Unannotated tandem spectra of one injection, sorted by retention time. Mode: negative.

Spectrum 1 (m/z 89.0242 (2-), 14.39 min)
71.0134(2)
87.0086(2)
89.0243(100)
91.6320(3)
91.6351(1)

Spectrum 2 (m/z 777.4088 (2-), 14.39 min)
112.0405(6)
113.0245(14)
119.0350(5)
125.0241(3)
126.0562(10)
138.0563(6)
140.0717(2)
142.0511(17)
143.0352(7)
150.0562(4)
154.0511(26)
155.0545(4)
161.0459(4)
168.0668(6)
170.0461(7)
179.0563(6)
202.0722(4)
290.0884(100)
291.0918(21)
292.0936(5)
536.5047(9)
537.5081(8)
698.5621(2)
699.5656(2)
1516.8342(4)
1517.8396(7)
1518.8434(7)
1519.8489(3)

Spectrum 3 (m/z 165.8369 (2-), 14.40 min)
79.9571(4)
80.9649(1)
91.6330(2)
102.0561(1)
106.9809(2)
124.0074(1)
165.8372(100)

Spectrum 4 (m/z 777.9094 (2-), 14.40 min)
109.0293(4)
112.0401(5)
113.0245(14)
119.0347(4)
126.0562(12)
138.0561(7)
142.0510(19)
143.0349(6)
154.0511(28)
161.0456(5)
168.0670(7)
170.0463(6)
179.0562(5)
290.0883(100)
291.0918(29)
292.0930(9)
536.5047(7)
537.5083(9)
538.5143(4)
1517.8506(8)
1518.8450(7)
1519.8459(7)

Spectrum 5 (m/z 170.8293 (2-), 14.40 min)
127.0762(1)
128.9004(2)
170.8296(100)

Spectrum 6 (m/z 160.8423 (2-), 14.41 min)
160.8423(100)

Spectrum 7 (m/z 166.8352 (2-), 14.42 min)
166.8353(100)

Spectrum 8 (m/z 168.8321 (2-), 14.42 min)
168.8326(100)

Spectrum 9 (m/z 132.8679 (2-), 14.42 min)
132.8680(100)

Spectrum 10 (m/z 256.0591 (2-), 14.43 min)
59.0133(66)
71.0134(8)
79.6081(5)
79.6106(5)
83.0136(6)
89.0243(19)
92.9200(6)
100.0405(52)
101.0244(54)
105.8510(5)
116.0973(5)
118.9077(33)
119.0351(52)
119.9158(28)
125.8735(6)
130.0874(20)
134.8943(18)
142.0509(6)
145.9030(6)
148.7499(5)
157.2537(5)
179.5191(5)
204.0402(5)
208.9553(19)
219.8458(27)
219.9834(100)
237.9938(23)
261.5732(5)

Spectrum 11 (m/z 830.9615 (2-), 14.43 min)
119.0348(2)
125.0243(2)
126.0562(8)
138.0563(7)
142.0511(17)
143.0349(6)
144.8698(13)
150.0561(4)
154.0511(23)
161.0457(2)
168.0669(8)
170.0462(6)
179.0562(5)
180.0666(2)
202.0720(4)
290.0883(100)
291.0914(4)
312.5150(3)
390.3755(4)
646.6158(12)
970.7205(2)
1626.9396(10)

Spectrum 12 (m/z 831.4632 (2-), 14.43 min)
119.0348(2)
125.0242(3)
126.0562(8)
131.0349(3)
138.0560(6)
142.0511(15)
143.0349(5)
144.8697(6)
146.8665(3)
150.0560(4)
154.0511(25)
166.0509(3)
168.0666(4)
170.0461(5)
179.0563(3)
202.0725(3)
221.0670(3)
290.0883(100)
291.0915(12)
646.6169(12)
647.6188(6)
970.7269(3)
1626.9315(8)
1627.9431(8)
1628.9486(4)

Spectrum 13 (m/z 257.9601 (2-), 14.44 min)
118.9079(12)
119.9157(7)
124.8947(25)
127.8737(27)
130.0875(4)
134.9392(2)
175.9785(18)
177.9941(100)
221.9838(21)
257.9596(3)

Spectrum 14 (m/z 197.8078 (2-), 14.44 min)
72.9427(3)
160.8422(37)
162.8393(100)
197.8082(71)

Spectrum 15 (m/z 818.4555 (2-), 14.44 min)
113.0245(12)
119.0349(3)
126.0562(10)
138.0559(5)
142.0511(14)
143.0349(7)
150.0558(2)
154.0511(24)
161.0455(5)
168.0666(6)
170.0461(4)
179.0564(3)
290.0883(100)
291.0919(11)
620.6007(10)
621.6044(2)
1600.9231(6)
1601.9272(7)

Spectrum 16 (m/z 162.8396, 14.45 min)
162.8392(100)

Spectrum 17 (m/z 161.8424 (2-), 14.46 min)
161.8425(100)
162.8391(8)

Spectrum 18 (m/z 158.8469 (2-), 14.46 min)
158.8468(100)
159.8452(2)

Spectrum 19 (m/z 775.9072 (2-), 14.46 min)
109.0292(3)
112.0405(4)
113.0245(12)
114.0557(3)
119.0350(5)
126.0562(10)
138.0561(6)
142.0510(16)
143.0351(5)
150.0563(3)
154.0511(26)
161.0457(4)
166.0508(3)
168.0669(7)
170.0461(6)
179.0563(5)
180.0667(3)
184.0614(3)
194.0461(2)
202.0723(3)
290.0883(100)
291.0919(6)
536.5050(11)
537.5071(3)
698.5617(3)
860.6165(5)
1516.8362(10)
1517.8508(4)

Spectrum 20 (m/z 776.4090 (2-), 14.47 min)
109.0292(3)
112.0405(6)
113.0245(14)
119.0351(4)
125.0242(3)
126.0561(14)
138.0562(7)
142.0510(16)
143.0351(6)
150.0558(3)
154.0511(29)
161.0457(5)
168.0668(8)
170.0460(7)
179.0560(3)
180.0666(3)
184.0616(3)
202.0724(3)
280.2650(3)
290.0883(100)
291.0920(12)
536.5049(9)
537.5070(6)
698.5604(3)
860.6146(3)
1516.8375(7)
1517.8389(8)
1518.8402(3)

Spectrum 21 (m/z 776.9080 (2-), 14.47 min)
112.0405(6)
113.0246(12)
119.0351(5)
126.0562(11)
138.0561(6)
142.0511(18)
143.0351(6)
150.0559(3)
154.0511(25)
155.0543(3)
161.0458(4)
168.0669(6)
170.0463(7)
179.0564(4)
180.0667(2)
184.0617(2)
202.0724(3)
221.0668(2)
290.0883(100)
291.0921(17)
536.5050(9)
537.5079(6)
698.5602(2)
860.6151(3)
861.6155(4)
1516.8345(5)
1517.8447(9)
1518.8518(4)

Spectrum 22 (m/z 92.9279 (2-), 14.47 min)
91.6323(1)
92.9280(100)
93.0345(3)

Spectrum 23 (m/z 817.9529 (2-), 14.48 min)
113.0245(14)
119.0348(2)
126.0562(10)
138.0560(7)
140.0718(2)
142.0510(14)
143.0351(5)
150.0559(3)
154.0511(24)
168.0665(5)
170.0458(6)
179.0561(2)
184.0617(2)
202.0722(2)
290.0883(100)
291.0916(7)
364.3590(2)
620.6011(11)
1600.9207(9)
1601.9398(3)

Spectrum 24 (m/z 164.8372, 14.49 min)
164.8364(100)

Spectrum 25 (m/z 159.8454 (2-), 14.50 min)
159.8453(100)
160.8423(11)

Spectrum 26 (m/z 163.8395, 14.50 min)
72.0087(2)
147.0453(5)
163.8398(100)

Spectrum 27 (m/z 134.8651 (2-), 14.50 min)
134.8655(100)

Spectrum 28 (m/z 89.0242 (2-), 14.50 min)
59.0132(1)
71.0134(3)
87.0086(2)
89.0243(100)

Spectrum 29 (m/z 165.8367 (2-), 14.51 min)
79.9571(3)
80.9649(1)
91.6330(2)
106.9809(2)
124.0074(1)
165.8371(100)

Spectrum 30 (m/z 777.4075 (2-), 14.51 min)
112.0403(4)
113.0246(14)
119.0351(3)
126.0560(7)
138.0560(8)
142.0510(14)
143.0349(4)
143.0546(4)
154.0510(22)
161.0454(2)
168.0668(5)
170.0459(3)
179.0560(4)
255.2326(2)
290.0884(100)
291.0916(23)
292.0940(3)
408.4964(2)
479.2261(2)
536.5050(9)
537.5082(4)
637.9798(2)
1056.0911(2)
1133.4635(2)
1189.6912(2)
1459.0652(3)
1518.8369(9)

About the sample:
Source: Mus musculus
Instrument: Thermo Exactive Plus Orbitrap
Material: bone marrow-derived macrophages
Treatment: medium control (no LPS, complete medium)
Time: 9 h
Genotype: wild type
Method: HILIC, negative mode
Sample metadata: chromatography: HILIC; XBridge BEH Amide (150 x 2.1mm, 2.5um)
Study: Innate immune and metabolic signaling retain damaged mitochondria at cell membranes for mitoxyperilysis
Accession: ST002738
